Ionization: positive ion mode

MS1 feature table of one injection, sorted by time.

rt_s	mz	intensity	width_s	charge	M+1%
877	243.879	3.6e1	4	-	-
877	537.188	3.6e1	4	-	-
877	502.721	2.6e1	6	-	-
878	641.111	3.6e1	9	-	-
878	580.567	1.7e1	8	-	-
878	112.516	3.2e1	32	-	-
879	113.013	2.7e1	4	-	-
879	257.267	7.9e1	5	-	-
880	270.599	4.6e1	4	-	-
880	352.317	3.8e1	3	-	-
881	584.457	3.0e1	7	-	-
881	269.085	2.4e1	7	-	-
881	737.361	8.5e1	5	-	-
881	659.274	8.2e1	5	-	-
881	668.335	5.3e1	5	-	-
882	497.303	5.6e1	12	-	-
882	601.419	3.7e1	5	-	-
882	433.235	3.4e1	6	-	-
882	782.254	2.1e1	5	-	-
882	1141.512	1.9e1	5	-	-
882	589.420	1.7e1	4	-	-
882	610.612	1.6e1	4	-	-
882	624.301	3.7e1	7	-	-
882	142.990	1.7e1	6	-	-
883	599.398	9.1e1	9	-	-
883	615.389	7.3e1	12	-	-
883	967.542	6.7e1	7	-	-
883	547.395	5.8e1	5	-	-
883	600.400	5.7e1	4	-	-
883	302.972	5.5e1	12	-	-
883	728.451	4.8e1	6	-	-
883	384.184	3.3e1	7	-	-
883	468.268	2.8e1	4	-	-
883	686.110	1.6e1	4	-	-
883	616.402	8.8e1	11	-	-
883	383.181	6.6e1	10	2	47
883	740.477	5.6e1	7	-	-
883	625.310	4.8e1	5	2	53
883	755.511	4.7e1	6	-	-
883	624.812	3.6e1	5	-	-
883	604.564	2.0e1	6	-	-
884	967.526	7.0e1	11	-	-
884	243.887	3.7e1	3	-	-
884	486.286	2.8e1	4	-	-
884	165.989	1.7e1	2	-	-
884	568.469	1.6e1	4	-	-
885	312.263	3.4e1	5	-	-
885	747.407	3.0e1	4	-	-
885	496.485	2.0e1	4	-	-
885	337.280	1.8e1	6	-	-
885	966.495	1.6e1	4	-	-
886	243.882	5.1e1	7	-	-
886	284.909	2.8e1	8	-	-
886	468.277	2.9e1	3	-	-
886	592.553	2.0e1	3	-	-
887	600.412	3.3e1	5	-	-
887	989.533	2.5e1	9	-	-
887	508.264	4.7e1	5	-	-
887	743.426	4.2e1	4	-	-
887	506.250	3.6e1	3	-	-
887	523.228	1.8e1	5	-	-
887	300.969	1.6e1	4	-	-
888	691.431	5.7e1	6	1	43
888	184.987	5.5e1	13	-	-
888	811.361	1.8e1	5	-	-
888	384.178	2.3e1	4	-	-
888	512.235	2.1e1	6	-	-
888	562.508	1.7e1	5	-	-
888	766.490	1.6e1	4	-	-
889	615.395	5.7e1	8	-	-
889	115.964	3.0e1	11	-	-
889	508.487	2.5e1	4	-	-
889	513.220	2.3e1	9	-	-
889	992.523	1.9e1	6	-	-
889	989.514	3.2e1	5	-	-
889	592.570	1.7e1	4	-	-
890	851.511	3.2e1	5	-	-
890	145.955	3.0e1	16	-	-
890	747.404	3.0e1	5	-	-
890	482.464	1.9e1	8	-	-
890	494.459	1.7e1	5	-	-
890	530.370	7.1e1	5	-	-
890	354.335	5.1e1	6	-	-
890	868.551	4.6e1	3	-	-
890	689.466	4.2e1	3	-	-
890	991.519	3.6e1	5	-	-
890	527.423	3.2e1	5	-	-
890	523.243	2.8e1	4	-	-
890	552.542	2.6e1	10	-	-
890	454.406	2.0e1	4	-	-
890	547.392	2.0e1	4	-	-
891	454.226	4.4e1	4	-	-
891	578.548	2.4e1	7	-	-
891	100.012	2.5e1	9	-	-
891	622.610	2.4e1	3	-	-
892	874.507	4.8e1	6	1	43
892	182.961	3.1e1	3	-	-
892	270.095	3.1e1	6	-	-
892	486.274	4.0e1	4	-	-
892	713.204	2.0e1	4	-	-
892	684.133	2.0e1	4	-	-
892	564.538	1.9e1	4	-	-
893	284.913	3.5e1	4	-	-
893	291.612	3.4e1	5	-	-
893	689.117	2.4e1	6	-	-
893	468.440	2.2e1	5	-	-
893	641.116	3.7e1	4	-	-
893	513.237	3.1e1	5	-	-
893	592.584	2.1e1	4	-	-
893	715.188	1.8e1	4	-	-
893	551.513	1.6e1	3	-	-
894	687.124	4.1e1	8	-	-
894	468.277	3.5e1	3	-	-
894	608.599	2.4e1	5	-	-
894	646.623	2.3e1	5	-	-
894	606.584	2.2e1	5	-	-
895	141.980	6.3e1	5	-	-
895	554.553	1.8e1	2	-	-
895	600.403	4.3e1	7	-	-
895	544.208	3.1e1	6	-	-
895	100.008	2.9e1	3	-	-
895	550.523	2.6e1	5	-	-
895	580.572	2.5e1	5	-	-
895	518.461	2.0e1	4	-	-
895	114.014	1.6e1	8	-	-
896	580.202	3.6e1	12	-	-
896	540.535	2.0e1	5	-	-
896	634.414	1.9e1	7	-	-
896	582.221	3.9e1	20	-	-
896	223.986	3.0e1	4	-	-
896	648.626	2.2e1	3	-	-
896	453.775	1.8e1	5	-	-
897	633.417	2.8e1	6	-	-
897	643.121	2.5e1	12	-	-
897	634.618	2.3e1	5	-	-
897	542.196	7.1e1	5	-	-
897	539.196	5.3e1	10	-	-
897	615.407	4.2e1	5	-	-
897	522.500	2.4e1	11	-	-
897	576.545	1.7e1	5	-	-
898	291.616	3.7e1	4	-	-
898	596.601	1.9e1	9	-	-
898	715.206	1.8e1	6	-	-
898	537.511	1.6e1	5	-	-
898	969.547	8.6e1	6	1	50
898	182.961	4.9e1	3	-	-
898	684.153	2.9e1	6	-	-
899	304.970	6.4e1	15	-	-
899	548.506	2.4e1	5	-	-
899	186.982	4.5e1	4	-	-
899	1025.480	4.4e1	5	-	-
899	338.330	2.8e1	4	-	-
900	580.198	4.7e1	18	-	-
900	689.128	2.9e1	7	-	-
900	1026.468	2.8e1	4	-	-
900	182.189	1.8e1	13	-	-
900	117.962	1.8e1	8	-	-
900	646.618	1.6e1	5	-	-
901	399.390	4.5e1	7	-	-
901	468.272	4.1e1	5	-	-
901	381.241	2.3e1	5	-	-
901	523.237	4.6e1	7	-	-
901	399.385	4.4e1	8	-	-
901	186.977	4.1e1	4	-	-
902	829.491	4.9e1	6	-	-
902	641.124	3.8e1	6	-	-
902	687.133	3.0e1	9	-	-
902	639.385	3.0e1	4	-	-
902	244.882	2.3e1	6	-	-
902	568.560	2.3e1	4	-	-
902	676.670	1.7e1	5	-	-
902	102.507	1.6e1	7	-	-
902	263.237	8.2e1	4	-	-
902	284.908	4.0e1	9	-	-
902	538.531	3.2e1	4	-	-
902	618.581	2.7e1	14	-	-
902	548.517	2.5e1	7	-	-
902	516.323	1.9e1	4	-	-
902	650.650	1.8e1	5	-	-
902	581.214	1.7e1	4	-	-
903	713.467	7.3e1	8	-	-
903	616.404	6.6e1	17	-	-
903	376.317	6.2e1	5	-	-
903	991.532	5.5e1	12	-	-
903	335.166	3.2e1	3	-	-
903	509.277	2.8e1	6	-	-
903	633.404	2.7e1	7	-	-
903	992.559	2.5e1	5	-	-
903	286.903	2.0e1	10	-	-
903	508.481	2.9e1	13	-	-
904	486.282	3.3e1	12	-	-
904	138.977	3.0e1	10	-	-
904	520.476	2.9e1	4	-	-
904	682.156	2.8e1	4	-	-
904	450.274	2.4e1	5	-	-
904	658.617	2.2e1	6	-	-
904	618.400	2.0e1	6	-	-
904	635.616	1.6e1	5	-	-
905	580.207	4.2e1	9	-	-
905	970.584	4.1e1	5	-	-
